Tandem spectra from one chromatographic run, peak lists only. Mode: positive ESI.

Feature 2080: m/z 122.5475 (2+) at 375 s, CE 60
strong (>30%): 56.966 79.019 88.024
medium (5-30%): 58.505 67.511 70.013 76.516 90.527 95.050 99.532 107.073
weak (<5%): 105.070

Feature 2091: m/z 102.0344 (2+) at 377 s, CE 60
strong (>30%): 56.966 58.066 60.045 61.041
medium (5-30%): 61.049 67.511 74.061 74.097 76.516 79.019 88.024 92.307
weak (<5%): 56.050 92.301

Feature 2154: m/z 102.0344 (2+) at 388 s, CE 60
strong (>30%): 56.966 58.066 60.045 61.041
medium (5-30%): 56.050 61.049 67.511 74.061 74.097 76.516 79.019 88.024
weak (<5%): 72.082

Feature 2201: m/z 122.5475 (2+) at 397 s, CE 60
strong (>30%): 56.966 79.019 88.024
medium (5-30%): 58.505 67.511 70.013 76.516 90.527 99.532 107.073
weak (<5%): 95.050 97.029

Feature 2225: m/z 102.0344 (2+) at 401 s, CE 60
strong (>30%): 56.966 58.066 60.045 61.041
medium (5-30%): 56.050 61.049 67.511 74.061 74.097 76.516 79.019 88.024
weak (<5%): 92.306

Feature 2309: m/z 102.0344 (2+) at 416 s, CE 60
strong (>30%): 56.966 58.066 60.045 61.041
medium (5-30%): 56.050 61.049 67.511 74.061 74.097 76.516 79.019 88.024
weak (<5%): 72.082

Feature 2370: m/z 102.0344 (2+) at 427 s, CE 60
strong (>30%): 56.966 58.066 60.045 61.041
medium (5-30%): 56.050 61.049 67.511 74.061 74.097 76.516 79.019 88.024 92.304

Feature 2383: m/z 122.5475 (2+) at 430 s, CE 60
strong (>30%): 56.966 79.019 88.024
medium (5-30%): 58.505 67.511 70.013 76.516 90.527 95.050 97.029 99.532 107.074
weak (<5%): 79.055 105.070

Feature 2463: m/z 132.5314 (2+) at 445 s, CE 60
strong (>30%): 89.003 98.008 100.511 117.960
medium (5-30%): 59.931 88.005 89.504 90.001 97.010 97.512 98.509 99.006 107.013 109.516 115.964 118.968 135.970
weak (<5%): 88.507 99.513 112.018 119.958 140.976

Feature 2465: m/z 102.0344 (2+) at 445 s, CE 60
strong (>30%): 56.966 58.066 60.045 61.041
medium (5-30%): 56.050 61.049 67.511 74.061 74.097 76.516 79.019 88.024
weak (<5%): 72.082

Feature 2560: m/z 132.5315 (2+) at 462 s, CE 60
strong (>30%): 89.003 98.008 100.511 117.960
medium (5-30%): 59.931 88.005 88.507 89.504 90.001 97.010 97.512 98.509 99.006 107.013 109.516 112.018 115.965 118.968 135.970
weak (<5%): 99.513 100.015 140.976

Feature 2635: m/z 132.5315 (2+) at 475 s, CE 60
strong (>30%): 89.003 98.008 100.511 117.960
medium (5-30%): 59.931 88.005 88.507 89.504 90.001 97.010 97.512 98.509 99.006 107.013 109.516 115.964 118.968 135.970 140.976
weak (<5%): 100.015 112.018 119.957

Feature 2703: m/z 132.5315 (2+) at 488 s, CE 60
strong (>30%): 89.003 98.008 100.511 117.960
medium (5-30%): 59.931 88.005 88.507 89.504 90.001 97.010 97.512 98.509 99.007 107.013 109.516 115.965 118.968 119.957 135.970 140.975
weak (<5%): 100.015

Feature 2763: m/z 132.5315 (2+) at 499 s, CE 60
strong (>30%): 89.003 98.008 100.511 117.960
medium (5-30%): 59.931 88.005 88.507 89.504 90.001 97.010 97.512 98.509 99.007 107.013 109.516 115.965 118.968 119.958 135.970 140.976
weak (<5%): 99.513 112.018

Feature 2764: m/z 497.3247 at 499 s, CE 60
strong (>30%): 497.320
medium (5-30%): 50.915 59.608 80.783 88.731 116.490 179.232

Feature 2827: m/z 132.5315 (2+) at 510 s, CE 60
strong (>30%): 89.003 98.008 100.511 117.960
medium (5-30%): 59.931 88.005 89.504 90.001 97.010 97.512 98.509 99.006 107.013 109.516 112.018 115.965 118.968 135.970 140.976
weak (<5%): 88.504 88.507 119.958

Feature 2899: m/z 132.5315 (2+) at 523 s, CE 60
strong (>30%): 89.003 98.008 100.511 117.960
medium (5-30%): 59.931 88.005 88.507 89.503 90.001 97.010 97.512 98.509 99.006 99.513 107.013 109.516 115.965 118.968 135.970 140.976
weak (<5%): 112.018 119.957

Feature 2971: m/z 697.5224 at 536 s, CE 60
strong (>30%): 697.522
weak (<5%): 56.971 67.017 130.171 282.973

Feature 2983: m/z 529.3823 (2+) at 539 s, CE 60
strong (>30%): 87.045 89.060 133.086
medium (5-30%): 85.102 92.305 177.113
weak (<5%): 80.055

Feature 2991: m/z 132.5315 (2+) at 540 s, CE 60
strong (>30%): 89.003 98.008 100.511 117.960
medium (5-30%): 59.931 88.005 89.503 90.001 97.010 97.512 98.509 99.007 107.013 109.516 115.964 118.968 135.970
weak (<5%): 112.018 119.958 140.975

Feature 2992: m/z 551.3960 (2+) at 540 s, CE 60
strong (>30%): 89.061
medium (5-30%): 81.210 133.086 241.925 289.758 294.020 536.749 590.804 655.661

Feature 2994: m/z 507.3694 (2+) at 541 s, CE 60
strong (>30%): 73.029 89.060 133.086
medium (5-30%): 71.086 73.066 87.045 177.112
weak (<5%): 85.102

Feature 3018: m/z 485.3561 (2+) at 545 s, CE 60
strong (>30%): 73.029 89.060 133.086
medium (5-30%): 71.086 80.055 85.102 87.045 177.112

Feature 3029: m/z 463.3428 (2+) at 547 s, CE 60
strong (>30%): 73.029 89.060 133.086
medium (5-30%): 71.086 73.066 80.055 85.102 87.045 177.112

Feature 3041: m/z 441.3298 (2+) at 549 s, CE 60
strong (>30%): 89.060 98.985 133.086 155.010
medium (5-30%): 67.055 69.071 71.086 73.029 73.065 79.055 81.071 85.102 87.044 91.055 92.305 93.070 95.086 105.070 107.086 119.086 133.101 177.113

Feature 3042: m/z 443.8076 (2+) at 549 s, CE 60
strong (>30%): 89.060 133.086 569.316
medium (5-30%): 69.071 71.086 81.070 83.050 85.102 92.305 95.086 98.985 119.085 165.091 177.112 180.154 187.165 520.745 525.290 613.343 649.453 683.982 693.472

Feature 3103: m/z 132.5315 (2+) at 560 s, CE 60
strong (>30%): 89.003 98.008 100.511 117.960
medium (5-30%): 59.931 88.005 88.507 89.504 90.001 97.010 97.512 98.509 99.006 107.013 109.516 115.964 118.968 119.958 135.970
weak (<5%): 99.513 112.018 140.975

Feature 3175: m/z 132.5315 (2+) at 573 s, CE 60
strong (>30%): 89.003 98.008 100.511 117.960
medium (5-30%): 59.931 88.005 88.507 89.503 90.001 97.010 97.512 98.509 107.013 109.516 112.018 115.965 118.968 119.958 135.970 140.976
weak (<5%): 99.006 99.513

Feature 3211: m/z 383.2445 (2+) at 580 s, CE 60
strong (>30%): 55.055 67.055 81.071 95.086 131.001 140.985
medium (5-30%): 69.071 79.055 82.074 83.086 91.055 92.304 93.071 105.070 107.086 109.102 116.985 121.102 133.101 143.000 155.000 157.016

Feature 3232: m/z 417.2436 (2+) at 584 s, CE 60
strong (>30%): 59.050 87.045 146.097 180.129
medium (5-30%): 67.055 79.055 81.071 91.055 92.304 105.070 118.066 119.086 130.065 145.088 158.098 165.091 180.629 203.130 204.138 232.151 319.219 423.264

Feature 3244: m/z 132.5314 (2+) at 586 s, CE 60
strong (>30%): 89.003 98.008 100.511 117.960
medium (5-30%): 59.931 88.005 89.503 90.001 97.010 97.512 98.509 99.006 99.513 107.013 109.516 112.018 115.965 118.968 119.957 135.970 140.976
weak (<5%): 88.507

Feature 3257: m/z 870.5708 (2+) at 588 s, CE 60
strong (>30%): 309.279
medium (5-30%): 133.086 310.281 788.175
weak (<5%): 177.112 404.857 408.192 496.544

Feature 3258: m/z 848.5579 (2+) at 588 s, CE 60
strong (>30%): 133.086 309.279
medium (5-30%): 310.282
weak (<5%): 177.112 666.184

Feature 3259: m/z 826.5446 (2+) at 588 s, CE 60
strong (>30%): 309.279
medium (5-30%): 133.086 246.767 310.283 1580.165
weak (<5%): 293.190

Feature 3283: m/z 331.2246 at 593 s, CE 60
strong (>30%): 331.224
medium (5-30%): 50.916 57.071 59.050 67.087 73.029 77.975 105.070 142.874 146.096 169.117 327.766

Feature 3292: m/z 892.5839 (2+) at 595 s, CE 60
strong (>30%): 309.279
medium (5-30%): 133.086 177.112 310.282
weak (<5%): 1321.919 1691.371

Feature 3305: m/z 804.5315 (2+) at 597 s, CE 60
strong (>30%): 309.279
medium (5-30%): 133.086 177.113 310.284

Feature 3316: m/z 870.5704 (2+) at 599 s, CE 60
strong (>30%): 309.279
medium (5-30%): 133.086 310.282

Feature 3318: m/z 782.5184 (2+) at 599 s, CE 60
strong (>30%): 309.279
medium (5-30%): 125.000 133.086 184.074 310.283
weak (<5%): 111.044

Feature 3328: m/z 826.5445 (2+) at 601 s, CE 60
strong (>30%): 309.279
medium (5-30%): 133.086 310.282

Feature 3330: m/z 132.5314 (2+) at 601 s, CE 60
strong (>30%): 89.003 98.008 100.511 117.960
medium (5-30%): 59.931 88.005 88.507 89.504 90.001 97.010 97.512 98.509 99.006 107.013 109.516 112.018 115.965 118.968 119.958 135.970
weak (<5%): 99.513 140.976

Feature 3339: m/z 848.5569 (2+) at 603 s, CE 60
strong (>30%): 309.279
medium (5-30%): 133.086 310.282

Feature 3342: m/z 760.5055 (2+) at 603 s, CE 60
strong (>30%): 133.086 309.279
medium (5-30%): 111.044 310.283
weak (<5%): 177.113

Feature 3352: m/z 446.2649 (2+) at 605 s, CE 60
strong (>30%): 87.045 146.097 180.128 319.217
medium (5-30%): 91.055 118.065 119.086 130.065 131.073 144.081 145.088 158.097 172.113 204.138 232.151 423.265
weak (<5%): 92.304 132.081 180.630 203.131 232.654 481.305

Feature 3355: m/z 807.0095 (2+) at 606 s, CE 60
strong (>30%): 309.279 1287.719
medium (5-30%): 133.086 310.285 349.184 985.901 1098.423 1243.728 1288.717 1331.771 1332.769 1419.867 1595.963
weak (<5%): 408.613 481.265 570.851 827.077

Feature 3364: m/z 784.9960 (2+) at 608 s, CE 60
strong (>30%): 309.278 1243.693 1244.670 1287.722
medium (5-30%): 310.283 349.184 393.207 511.685 572.430 721.047 1111.621 1208.446 1444.938
weak (<5%): 233.750

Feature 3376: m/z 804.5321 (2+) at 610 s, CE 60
strong (>30%): 309.279
medium (5-30%): 133.086
weak (<5%): 310.282 996.156 1150.779 1403.318

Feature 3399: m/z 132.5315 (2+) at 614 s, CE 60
strong (>30%): 89.003 98.008 100.511 117.960
medium (5-30%): 59.931 88.005 88.507 89.504 90.001 97.010 97.512 98.509 99.006 107.013 109.516 115.964 118.968 135.970
weak (<5%): 116.972 119.957 140.976

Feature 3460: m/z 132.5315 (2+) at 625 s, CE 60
strong (>30%): 89.003 98.008 100.511 117.960
medium (5-30%): 59.931 88.005 89.504 90.001 97.010 97.512 98.509 99.006 99.513 107.013 109.516 115.965 118.968 135.970 140.976
weak (<5%): 88.504 112.018 119.957

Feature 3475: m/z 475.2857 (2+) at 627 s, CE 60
strong (>30%): 87.045 146.097 180.128 319.217
medium (5-30%): 69.071 79.055 81.070 91.055 92.306 106.065 118.066 119.086 130.066 131.073 132.081 147.099 158.096 203.131 204.139 232.151 279.186 423.264

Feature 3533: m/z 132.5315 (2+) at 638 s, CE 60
strong (>30%): 89.003 98.008 100.511 117.960
medium (5-30%): 59.931 88.005 88.507 89.504 90.001 97.010 97.512 98.509 99.006 107.013 109.516 115.965 118.968 119.957 135.970 140.976
weak (<5%): 99.513

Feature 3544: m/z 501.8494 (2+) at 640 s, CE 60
strong (>30%): 71.086 89.060 133.086
medium (5-30%): 71.667 85.102 92.303 92.308 104.558 130.960 177.113 320.102 613.340 649.973 657.365 701.391 711.636 721.501 743.774 765.529 766.565 767.123 809.555

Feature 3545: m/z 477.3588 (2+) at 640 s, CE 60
strong (>30%): 73.029 89.060 133.086
medium (5-30%): 71.086 73.066 85.102 87.045 92.307 177.112

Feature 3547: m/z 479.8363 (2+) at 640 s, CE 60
strong (>30%): 71.086 89.060
medium (5-30%): 69.071 83.086 85.102 87.045 92.306 133.086 177.112 283.176 377.216 525.284 569.315 613.340 657.362 701.392 721.503 765.525 809.553 810.557
weak (<5%): 91.055 941.634

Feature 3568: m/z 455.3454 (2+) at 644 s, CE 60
strong (>30%): 73.029 89.060 133.086
medium (5-30%): 71.086 85.102 87.045 102.068 177.113
weak (<5%): 73.066

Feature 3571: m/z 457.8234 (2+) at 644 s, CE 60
strong (>30%): 71.086 89.060 133.086
medium (5-30%): 67.055 69.071 81.071 83.086 85.102 92.302 95.086 177.113 481.261 525.289 569.314 613.340 657.372 701.392 721.497 897.611
weak (<5%): 107.086 109.101 765.531

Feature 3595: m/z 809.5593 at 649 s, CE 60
strong (>30%): 809.559
weak (<5%): 59.050 61.945 126.937 367.019

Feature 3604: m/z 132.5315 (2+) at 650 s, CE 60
strong (>30%): 89.003 98.008 100.511 117.960
medium (5-30%): 59.931 88.005 88.506 90.001 97.010 97.512 98.509 99.006 107.013 109.516 115.964 118.968 119.958 135.970
weak (<5%): 89.504 112.018 140.976

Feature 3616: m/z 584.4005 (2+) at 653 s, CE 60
strong (>30%): 89.060 283.263
medium (5-30%): 81.071 83.050 87.045 92.303 95.086 99.045 105.070 111.045 133.086 284.267
weak (<5%): 83.086 91.055

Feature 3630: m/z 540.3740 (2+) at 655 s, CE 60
strong (>30%): 89.060 283.263
medium (5-30%): 81.071 85.102 87.045 95.086 99.045 111.044 133.086 284.266
weak (<5%): 83.050 92.303 155.071 177.112

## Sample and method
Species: Rattus norvegicus
MS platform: Thermo Q Exactive Orbitrap
Sample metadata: treatment: normal saline (control); health: healthy control; material: feces; sample source: normal saline; chromatography: Reversed phase; ACQUITY UPLC HSS T3 (100 x 2.1mm, 1.8um); duration: 2 weeks
Project: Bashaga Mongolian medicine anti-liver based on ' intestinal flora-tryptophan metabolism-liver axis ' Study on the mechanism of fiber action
